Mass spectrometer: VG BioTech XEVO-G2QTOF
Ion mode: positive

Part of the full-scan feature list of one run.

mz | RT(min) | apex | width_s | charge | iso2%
955.406 | 4.87 | 1.2e3 | 2 | - | -
605.364 | 4.87 | 7.7e2 | 0 | - | -
971.359 | 4.87 | 7.4e2 | 1 | - | -
574.293 | 4.87 | 5.7e2 | 1 | - | -
955.386 | 4.88 | 1.1e3 | 1 | - | -
121.101 | 4.88 | 5.8e2 | 4 | - | -
934.451 | 4.88 | 6.6e2 | 1 | - | -
970.351 | 4.88 | 9.1e2 | 1 | - | -
424.203 | 4.88 | 6.9e2 | 3 | - | -
604.356 | 4.88 | 6.5e2 | 1 | - | -
136.120 | 4.88 | 1.0e3 | 4 | - | -
611.302 | 4.88 | 8.2e2 | 1 | - | -
458.216 | 4.88 | 7.3e2 | 1 | - | -
563.254 | 4.88 | 6.6e2 | 2 | - | -
594.283 | 4.88 | 6.5e2 | 1 | - | -
622.272 | 4.88 | 9.4e2 | 2 | - | -
753.339 | 4.89 | 6.3e2 | 1 | - | -
737.337 | 4.89 | 1.1e3 | 1 | 1 | -
339.107 | 4.89 | 1.2e3 | 1 | - | -
605.366 | 4.89 | 5.4e2 | 1 | - | -
594.303 | 4.89 | 1.6e3 | 0 | - | -
563.241 | 4.89 | 9.4e2 | 4 | - | -
408.300 | 4.90 | 6.8e2 | 2 | 1 | -
611.318 | 4.90 | 6.2e2 | 1 | - | -
426.308 | 4.90 | 8.3e2 | 2 | - | -
311.241 | 4.90 | 7.0e2 | 2 | - | -
487.267 | 4.90 | 8.5e2 | 3 | - | -
557.260 | 4.90 | 6.0e2 | 2 | - | -
574.282 | 4.90 | 5.9e2 | 1 | - | -
725.303 | 4.91 | 9.1e2 | 4 | - | -
785.443 | 4.91 | 8.3e2 | 1 | - | -
365.144 | 4.91 | 6.0e2 | 2 | - | -
547.199 | 4.91 | 1.4e3 | 2 | - | -
585.234 | 4.91 | 1.2e3 | 2 | 1 | -
311.236 | 4.91 | 1.1e3 | 2 | - | -
549.225 | 4.91 | 7.3e2 | 1 | - | -
406.285 | 4.91 | 9.9e2 | 1 | - | -
565.213 | 4.91 | 1.3e3 | 3 | - | -
567.223 | 4.91 | 1.0e3 | 4 | - | -
457.303 | 4.91 | 5.7e2 | 1 | - | -
469.264 | 4.91 | 8.9e2 | 1 | - | -
207.137 | 4.91 | 6.2e2 | 3 | - | -
623.378 | 4.91 | 5.9e2 | 2 | - | -
339.108 | 4.91 | 1.4e3 | 5 | - | -
328.240 | 4.91 | 1.3e3 | 1 | - | -
207.142 | 4.91 | 5.7e2 | 1 | - | -
329.246 | 4.92 | 1.9e3 | 3 | - | -
989.487 | 4.92 | 1.5e3 | 1 | - | -
549.215 | 4.92 | 1.2e3 | 2 | - | -
591.287 | 4.92 | 9.8e2 | 1 | - | -
301.182 | 4.92 | 6.5e2 | 3 | - | -
545.240 | 4.92 | 6.1e2 | 1 | - | -
621.376 | 4.92 | 1.5e3 | 1 | 1 | -
443.324 | 4.92 | 1.2e3 | 3 | - | -
827.450 | 4.92 | 9.0e2 | 2 | - | -
425.160 | 4.92 | 5.8e2 | 1 | - | -
467.253 | 4.92 | 5.4e2 | 1 | - | -
460.324 | 4.92 | 7.7e2 | 1 | - | -
591.296 | 4.92 | 6.7e2 | 1 | - | -
301.222 | 4.92 | 6.0e2 | 1 | - | -
426.305 | 4.92 | 1.1e3 | 2 | - | -
605.371 | 4.92 | 1.1e3 | 2 | 1 | -
622.371 | 4.92 | 9.4e2 | 1 | - | -
785.428 | 4.92 | 7.9e2 | 2 | 1 | -
287.199 | 4.92 | 6.6e2 | 2 | - | -
460.313 | 4.92 | 1.6e3 | 2 | - | -
621.352 | 4.92 | 1.3e3 | 1 | - | -
317.246 | 4.92 | 8.6e2 | 1 | - | -
457.296 | 4.92 | 6.5e2 | 1 | - | -
725.315 | 4.92 | 6.1e2 | 1 | - | -
225.156 | 4.93 | 6.3e2 | 1 | - | -
426.312 | 4.93 | 9.0e2 | 2 | - | -
547.212 | 4.93 | 6.3e2 | 2 | - | -
157.158 | 4.93 | 5.9e2 | 3 | - | -
223.135 | 4.93 | 5.7e2 | 1 | - | -
585.344 | 4.93 | 1.3e3 | 2 | 1 | -
469.256 | 4.93 | 1.1e3 | 3 | - | -
317.250 | 4.93 | 8.5e2 | 2 | - | -
647.380 | 4.93 | 6.4e2 | 2 | 1 | -
989.501 | 4.93 | 1.6e3 | 1 | 1 | 17
291.210 | 4.93 | 1.4e3 | 3 | - | -
269.190 | 4.93 | 1.1e3 | 2 | - | -
310.227 | 4.93 | 8.9e2 | 1 | - | -
271.206 | 4.93 | 7.4e2 | 1 | - | -
1081.686 | 4.93 | 5.7e2 | 2 | - | -
311.235 | 4.93 | 1.2e3 | 2 | - | -
457.207 | 4.93 | 1.1e3 | 1 | - | -
917.614 | 4.93 | 7.6e2 | 1 | 1 | -
301.216 | 4.93 | 6.9e2 | 4 | - | -
285.222 | 4.94 | 8.5e2 | 1 | - | -
1031.508 | 4.94 | 7.6e2 | 3 | - | -
387.267 | 4.94 | 8.7e2 | 2 | - | -
591.277 | 4.94 | 7.4e2 | 1 | - | -
303.232 | 4.94 | 7.2e2 | 4 | - | -
585.240 | 4.94 | 6.1e2 | 1 | - | -
1194.550 | 4.94 | 1.2e3 | 1 | - | -
605.363 | 4.94 | 8.0e2 | 2 | - | -
469.262 | 4.94 | 7.3e2 | 2 | - | -
253.197 | 4.94 | 7.3e2 | 2 | - | -
391.123 | 4.94 | 6.5e2 | 1 | - | -
583.219 | 4.94 | 6.2e2 | 1 | - | -
1193.565 | 4.94 | 1.5e3 | 2 | - | -
827.431 | 4.94 | 8.3e2 | 1 | 1 | -
809.422 | 4.94 | 5.5e2 | 1 | - | -
365.140 | 4.94 | 1.1e3 | 1 | - | -
604.372 | 4.94 | 5.5e2 | 1 | - | -
1193.545 | 4.95 | 1.2e3 | 1 | - | -
735.319 | 4.95 | 8.4e2 | 1 | 1 | -
504.274 | 4.95 | 8.3e2 | 2 | - | -
300.244 | 4.95 | 6.1e2 | 2 | - | -
605.376 | 4.95 | 5.8e2 | 1 | - | -
439.286 | 4.95 | 5.8e2 | 2 | - | -
593.292 | 4.95 | 1.3e3 | 2 | - | -
817.315 | 4.95 | 6.4e2 | 1 | - | -
461.231 | 4.95 | 6.1e2 | 1 | - | -
721.331 | 4.95 | 5.7e2 | 2 | - | -
547.190 | 4.95 | 6.8e2 | 1 | - | -
365.149 | 4.95 | 9.5e2 | 1 | - | -
622.367 | 4.95 | 6.5e2 | 1 | - | -
317.243 | 4.95 | 5.6e2 | 1 | - | -
439.277 | 4.95 | 6.0e2 | 1 | - | -
407.300 | 4.95 | 9.7e2 | 1 | - | -
212.173 | 4.95 | 7.8e2 | 2 | - | -
299.198 | 4.95 | 7.4e2 | 1 | - | -
1194.557 | 4.95 | 7.4e2 | 2 | 1 | -
311.236 | 4.95 | 6.1e2 | 1 | - | -
239.180 | 4.95 | 5.5e2 | 1 | - | -
314.138 | 4.96 | 1.5e3 | 2 | - | -
251.187 | 4.96 | 6.2e2 | 1 | - | -
635.303 | 4.96 | 1.1e3 | 1 | - | -
1193.590 | 4.96 | 6.5e2 | 2 | - | -
460.323 | 4.96 | 6.3e2 | 1 | - | -
635.310 | 4.96 | 1.2e3 | 1 | - | -
567.241 | 4.96 | 8.4e2 | 1 | - | -
310.227 | 4.96 | 5.8e2 | 2 | - | -
814.299 | 4.96 | 5.6e2 | 3 | - | -
365.142 | 4.96 | 1.7e3 | 1 | - | -
735.327 | 4.96 | 1.3e3 | 1 | - | -
593.303 | 4.96 | 1.2e3 | 2 | - | -
551.232 | 4.96 | 1.2e3 | 2 | - | -
453.260 | 4.96 | 6.3e2 | 2 | - | -
187.055 | 4.96 | 5.9e2 | 1 | - | -
440.200 | 4.97 | 1.5e3 | 1 | - | -
111.019 | 4.97 | 5.9e2 | 1 | - | -
620.258 | 4.97 | 5.6e2 | 1 | 1 | -
437.258 | 4.97 | 5.5e2 | 1 | - | -
735.307 | 4.97 | 1.0e3 | 2 | - | -
443.310 | 4.97 | 9.7e2 | 3 | - | -
576.300 | 4.97 | 1.6e3 | 2 | 1 | -
291.212 | 4.97 | 8.2e2 | 1 | - | -
212.171 | 4.97 | 6.7e2 | 1 | - | -
826.450 | 4.97 | 6.3e2 | 0 | - | -
329.240 | 4.97 | 6.2e2 | 1 | - | -
1193.561 | 4.97 | 5.5e2 | 2 | - | -
346.251 | 4.97 | 1.1e3 | 0 | - | -
127.036 | 4.97 | 9.8e2 | 1 | - | -
789.418 | 4.97 | 9.4e2 | 1 | - | -
421.189 | 4.97 | 8.9e2 | 2 | 1 | -
1082.497 | 4.98 | 1.5e3 | 2 | 1 | -
460.219 | 4.98 | 6.1e2 | 1 | - | -
269.190 | 4.98 | 7.6e2 | 2 | - | -
646.376 | 4.98 | 6.2e2 | 1 | - | -
638.297 | 4.98 | 6.0e2 | 2 | - | -
551.220 | 4.98 | 7.4e2 | 1 | - | -
638.311 | 4.98 | 6.3e2 | 2 | - | -
187.060 | 4.98 | 1.5e3 | 4 | - | -
122.027 | 4.98 | 8.4e2 | 3 | - | -
437.262 | 4.98 | 7.9e2 | 1 | - | -
808.414 | 4.98 | 7.4e2 | 1 | - | -
789.394 | 4.98 | 9.1e2 | 1 | - | -
441.197 | 4.98 | 7.8e2 | 3 | - | -
1248.613 | 4.98 | 6.6e2 | 1 | - | -
990.393 | 4.99 | 1.7e3 | 1 | 1 | 18
567.229 | 4.99 | 1.5e3 | 2 | 1 | -
826.433 | 4.99 | 1.1e3 | 2 | - | -
127.039 | 4.99 | 1.1e3 | 2 | - | -
588.259 | 4.99 | 8.0e2 | 2 | - | -
1249.584 | 4.99 | 7.2e2 | 1 | - | -
738.337 | 4.99 | 6.9e2 | 4 | - | -
771.387 | 4.99 | 6.2e2 | 1 | - | -
807.417 | 4.99 | 1.7e3 | 3 | 1 | -
1469.730 | 4.99 | 1.4e3 | 1 | - | -
367.126 | 4.99 | 6.1e2 | 2 | - | -
736.314 | 4.99 | 5.8e2 | 1 | - | -
628.279 | 4.99 | 5.7e2 | 1 | - | -
299.162 | 4.99 | 5.6e2 | 2 | - | -
365.141 | 4.99 | 1.2e3 | 1 | - | -
627.354 | 4.99 | 1.1e3 | 3 | 1 | -
464.209 | 4.99 | 6.8e2 | 1 | - | -
281.141 | 4.99 | 6.2e2 | 2 | - | -
553.252 | 4.99 | 5.5e2 | 1 | - | -
635.297 | 4.99 | 5.4e2 | 1 | - | -
251.179 | 4.99 | 9.8e2 | 2 | - | -
280.637 | 4.99 | 9.5e2 | 3 | - | -
145.047 | 4.99 | 6.0e2 | 1 | - | -
205.070 | 4.99 | 1.7e3 | 3 | - | -
285.629 | 4.99 | 1.7e3 | 3 | - | -
990.404 | 4.99 | 1.3e3 | 1 | - | -
303.642 | 4.99 | 5.8e2 | 1 | - | -
123.080 | 5.00 | 8.4e2 | 3 | - | -
549.214 | 5.00 | 6.9e2 | 1 | - | -
723.338 | 5.00 | 6.3e2 | 1 | - | -
749.371 | 5.00 | 5.9e2 | 2 | - | -
294.635 | 5.00 | 1.5e3 | 3 | - | -
125.096 | 5.00 | 9.6e2 | 4 | - | -
592.287 | 5.00 | 9.2e2 | 1 | - | -
551.231 | 5.00 | 8.6e2 | 2 | - | -
406.285 | 5.00 | 6.0e2 | 1 | - | -
568.229 | 5.00 | 5.7e2 | 1 | - | -
567.242 | 5.00 | 1.7e3 | 1 | - | -
535.224 | 5.00 | 1.7e3 | 1 | - | -
722.344 | 5.00 | 9.4e2 | 1 | - | -
825.455 | 5.00 | 6.6e2 | 1 | - | -
808.417 | 5.00 | 6.5e2 | 1 | - | -
609.294 | 5.00 | 6.4e2 | 1 | 1 | -
455.280 | 5.00 | 5.7e2 | 3 | - | -
1408.669 | 5.00 | 5.5e2 | 2 | - | -
421.197 | 5.00 | 6.5e2 | 1 | - | -
1406.627 | 5.01 | 5.8e2 | 1 | 1 | -
437.269 | 5.01 | 5.7e2 | 4 | - | -
646.373 | 5.01 | 6.0e2 | 1 | - | -
457.286 | 5.01 | 1.2e3 | 1 | - | -
592.301 | 5.01 | 1.2e3 | 1 | - | -
740.352 | 5.01 | 1.3e3 | 1 | - | -
1406.655 | 5.01 | 9.8e2 | 2 | - | -
811.346 | 5.01 | 8.7e2 | 1 | - | -
609.285 | 5.01 | 6.7e2 | 1 | - | -
736.310 | 5.01 | 6.5e2 | 1 | - | -
421.271 | 5.01 | 9.7e2 | 3 | - | -
328.237 | 5.01 | 7.2e2 | 1 | - | -
365.142 | 5.01 | 6.7e2 | 2 | - | -
783.378 | 5.02 | 1.0e3 | 3 | - | -
439.273 | 5.02 | 8.1e2 | 1 | - | -
825.445 | 5.02 | 7.4e2 | 1 | 1 | -
807.411 | 5.02 | 7.2e2 | 1 | - | -
825.411 | 5.02 | 6.3e2 | 1 | - | -
1406.688 | 5.02 | 7.5e2 | 1 | - | -
1407.670 | 5.02 | 8.1e2 | 1 | - | -
783.397 | 5.02 | 7.3e2 | 1 | 1 | -
211.163 | 5.02 | 6.3e2 | 1 | - | -
440.288 | 5.02 | 5.7e2 | 1 | - | -
741.354 | 5.02 | 5.6e2 | 1 | - | -
592.289 | 5.02 | 1.8e3 | 1 | - | -
723.357 | 5.02 | 1.6e3 | 1 | - | -
440.186 | 5.02 | 1.1e3 | 1 | - | -
421.276 | 5.02 | 1.0e3 | 2 | 1 | -
350.149 | 5.02 | 9.0e2 | 2 | - | -
458.296 | 5.02 | 7.2e2 | 1 | - | -
723.351 | 5.02 | 1.5e3 | 3 | 1 | -
590.263 | 5.02 | 7.2e2 | 2 | - | -
549.222 | 5.02 | 6.7e2 | 3 | - | -
1406.634 | 5.02 | 5.9e2 | 0 | - | -
810.369 | 5.03 | 5.5e2 | 1 | - | -
607.292 | 5.03 | 1.1e3 | 1 | - | -
740.380 | 5.03 | 6.8e2 | 1 | - | -
439.281 | 5.03 | 1.3e3 | 2 | - | -
568.255 | 5.03 | 6.1e2 | 1 | - | -
285.224 | 5.03 | 6.0e2 | 1 | - | -
251.185 | 5.03 | 5.8e2 | 1 | - | -
191.143 | 5.03 | 1.5e3 | 7 | - | -
723.337 | 5.03 | 8.2e2 | 2 | 1 | -
567.211 | 5.03 | 6.9e2 | 1 | 1 | -
783.392 | 5.04 | 1.0e3 | 2 | - | -
724.362 | 5.04 | 5.7e2 | 2 | - | -
305.252 | 5.04 | 5.7e2 | 2 | - | -
458.302 | 5.04 | 5.9e2 | 2 | - | -
610.292 | 5.04 | 8.0e2 | 1 | - | -
458.293 | 5.04 | 6.4e2 | 1 | - | -
127.038 | 5.04 | 8.5e2 | 3 | - | -
583.220 | 5.04 | 6.1e2 | 2 | - | -
253.192 | 5.04 | 5.6e2 | 1 | - | -
806.460 | 5.04 | 6.2e2 | 1 | - | -
209.152 | 5.05 | 1.0e3 | 2 | - | -
610.309 | 5.05 | 6.6e2 | 1 | 1 | -
721.344 | 5.05 | 1.5e3 | 2 | - | -
453.262 | 5.05 | 8.9e2 | 1 | 1 | -
656.397 | 5.05 | 5.8e2 | 1 | - | -
404.187 | 5.05 | 7.8e2 | 2 | - | -
303.232 | 5.05 | 1.2e3 | 2 | - | -
175.148 | 5.05 | 9.5e2 | 3 | - | -
422.197 | 5.06 | 7.6e2 | 2 | - | -
535.217 | 5.06 | 5.7e2 | 1 | - | -
639.381 | 5.06 | 1.3e3 | 2 | - | -
814.299 | 5.06 | 1.1e3 | 2 | 1 | -
425.302 | 5.06 | 9.6e2 | 1 | - | -
435.259 | 5.06 | 7.3e2 | 1 | - | -
740.356 | 5.06 | 1.3e3 | 2 | - | -
457.292 | 5.06 | 1.1e3 | 2 | - | -
255.210 | 5.06 | 8.6e2 | 2 | - | -
719.324 | 5.06 | 8.4e2 | 2 | - | -
269.189 | 5.06 | 7.4e2 | 3 | - | -
314.138 | 5.06 | 7.0e2 | 2 | - | -
801.428 | 5.06 | 6.5e2 | 2 | - | -
287.239 | 5.06 | 5.9e2 | 1 | - | -
171.102 | 5.06 | 5.5e2 | 2 | - | -
551.234 | 5.06 | 1.2e3 | 3 | - | -
251.179 | 5.06 | 1.1e3 | 3 | - | -
535.233 | 5.06 | 6.6e2 | 2 | - | -
549.215 | 5.07 | 9.6e2 | 2 | - | -
255.213 | 5.07 | 5.7e2 | 2 | - | -
253.196 | 5.07 | 1.3e3 | 2 | - | -
406.281 | 5.07 | 1.1e3 | 3 | - | -
534.214 | 5.07 | 9.4e2 | 1 | - | -
567.219 | 5.07 | 6.1e2 | 2 | - | -
621.358 | 5.07 | 1.8e3 | 1 | 1 | 13
534.224 | 5.07 | 1.5e3 | 2 | - | -
656.407 | 5.07 | 6.1e2 | 2 | - | -
814.288 | 5.07 | 1.4e3 | 2 | - | -
425.304 | 5.07 | 6.9e2 | 1 | - | -
209.156 | 5.07 | 8.0e2 | 1 | - | -
551.243 | 5.07 | 7.5e2 | 1 | - | -
721.358 | 5.07 | 5.4e2 | 1 | - | -
621.367 | 5.08 | 1.8e3 | 2 | - | -
755.343 | 5.08 | 9.1e2 | 1 | - | -
249.148 | 5.08 | 8.5e2 | 1 | - | -
531.199 | 5.08 | 5.6e2 | 2 | - | -
754.354 | 5.08 | 1.6e3 | 1 | - | -
549.224 | 5.08 | 7.8e2 | 1 | - | -
439.290 | 5.08 | 7.7e2 | 0 | - | -
721.321 | 5.08 | 5.7e2 | 1 | - | -
339.108 | 5.08 | 9.4e2 | 3 | - | -
534.234 | 5.08 | 7.1e2 | 2 | - | -
314.143 | 5.08 | 5.9e2 | 1 | - | -
285.223 | 5.08 | 8.9e2 | 4 | - | -
719.335 | 5.08 | 5.7e2 | 1 | - | -
594.320 | 5.09 | 8.4e2 | 1 | 1 | -
535.240 | 5.09 | 7.3e2 | 1 | - | -
339.100 | 5.09 | 7.4e2 | 1 | - | -
549.205 | 5.09 | 6.5e2 | 1 | - | -
453.260 | 5.09 | 5.8e2 | 2 | - | -
726.363 | 5.09 | 5.8e2 | 1 | - | -
203.174 | 5.09 | 5.6e2 | 1 | - | -
814.311 | 5.09 | 5.5e2 | 1 | - | -
549.224 | 5.10 | 7.4e2 | 1 | - | -
533.203 | 5.10 | 6.8e2 | 1 | - | -
339.115 | 5.10 | 7.5e2 | 3 | - | -
624.275 | 5.10 | 7.2e2 | 1 | - | -
814.298 | 5.10 | 6.8e2 | 2 | - | -
158.961 | 5.10 | 9.4e2 | 1 | - | -
301.218 | 5.10 | 7.4e2 | 2 | - | -
594.295 | 5.10 | 7.9e2 | 1 | - | -
725.389 | 5.10 | 1.1e3 | 1 | 1 | -
625.291 | 5.10 | 5.9e2 | 1 | - | -
531.206 | 5.10 | 5.4e2 | 1 | - | -
814.283 | 5.11 | 6.6e2 | 1 | - | -
725.351 | 5.11 | 6.3e2 | 1 | - | -
624.288 | 5.11 | 1.1e3 | 3 | - | -
576.286 | 5.11 | 6.5e2 | 1 | - | -
591.293 | 5.11 | 1.0e3 | 1 | - | -
158.963 | 5.11 | 7.1e2 | 0 | - | -
405.270 | 5.11 | 7.3e2 | 1 | - | -
549.229 | 5.12 | 6.4e2 | 1 | - | -
339.100 | 5.12 | 5.9e2 | 1 | - | -
740.362 | 5.12 | 5.9e2 | 1 | - | -
591.279 | 5.12 | 1.1e3 | 3 | - | -
754.310 | 5.12 | 5.6e2 | 1 | - | -
707.365 | 5.12 | 1.3e3 | 2 | 1 | -
593.293 | 5.13 | 1.1e3 | 3 | - | -
365.145 | 5.13 | 8.0e2 | 1 | - | -
175.150 | 5.13 | 6.0e2 | 1 | - | -
439.291 | 5.13 | 1.9e3 | 1 | - | -
424.294 | 5.13 | 9.8e2 | 2 | - | -
689.351 | 5.13 | 6.2e2 | 1 | 1 | -
287.239 | 5.14 | 5.5e2 | 1 | - | -
339.109 | 5.14 | 1.1e3 | 2 | - | -
753.318 | 5.14 | 1.0e3 | 1 | - | -
753.343 | 5.14 | 9.4e2 | 1 | - | -
814.285 | 5.14 | 5.4e2 | 2 | - | -
285.221 | 5.14 | 8.9e2 | 3 | - | -
501.321 | 5.14 | 6.3e2 | 1 | - | -
405.276 | 5.14 | 1.1e3 | 2 | - | -
255.210 | 5.14 | 1.0e3 | 2 | - | -
287.237 | 5.14 | 7.3e2 | 7 | - | -
624.278 | 5.14 | 1.0e3 | 1 | - | -
207.064 | 5.14 | 7.0e2 | 2 | - | -
345.300 | 5.14 | 6.8e2 | 2 | - | -
705.363 | 5.14 | 6.2e2 | 2 | - | -
814.303 | 5.15 | 6.8e2 | 1 | - | -
329.247 | 5.15 | 6.1e2 | 1 | - | -
673.359 | 5.15 | 6.0e2 | 1 | 1 | -
365.141 | 5.15 | 1.8e3 | 3 | 1 | -
459.304 | 5.15 | 1.1e3 | 1 | - | -
691.369 | 5.15 | 1.1e3 | 3 | 1 | -
255.212 | 5.15 | 7.6e2 | 1 | - | -
737.352 | 5.15 | 6.6e2 | 1 | 1 | -
339.113 | 5.15 | 9.7e2 | 1 | - | -
888.376 | 5.15 | 9.3e2 | 2 | - | -
426.308 | 5.15 | 6.4e2 | 2 | - | -
705.347 | 5.16 | 9.5e2 | 2 | 1 | -
440.279 | 5.16 | 9.4e2 | 1 | - | -
301.218 | 5.16 | 9.1e2 | 1 | 1 | -
421.275 | 5.16 | 8.5e2 | 1 | - | -
707.355 | 5.16 | 6.8e2 | 1 | - | -
574.287 | 5.16 | 6.2e2 | 1 | - | -
563.246 | 5.16 | 6.3e2 | 1 | - | -
608.285 | 5.16 | 8.0e2 | 3 | - | -
576.295 | 5.17 | 1.3e3 | 0 | - | -
567.245 | 5.17 | 7.7e2 | 1 | - | -
421.270 | 5.17 | 8.1e2 | 1 | - | -
576.317 | 5.17 | 6.9e2 | 1 | - | -
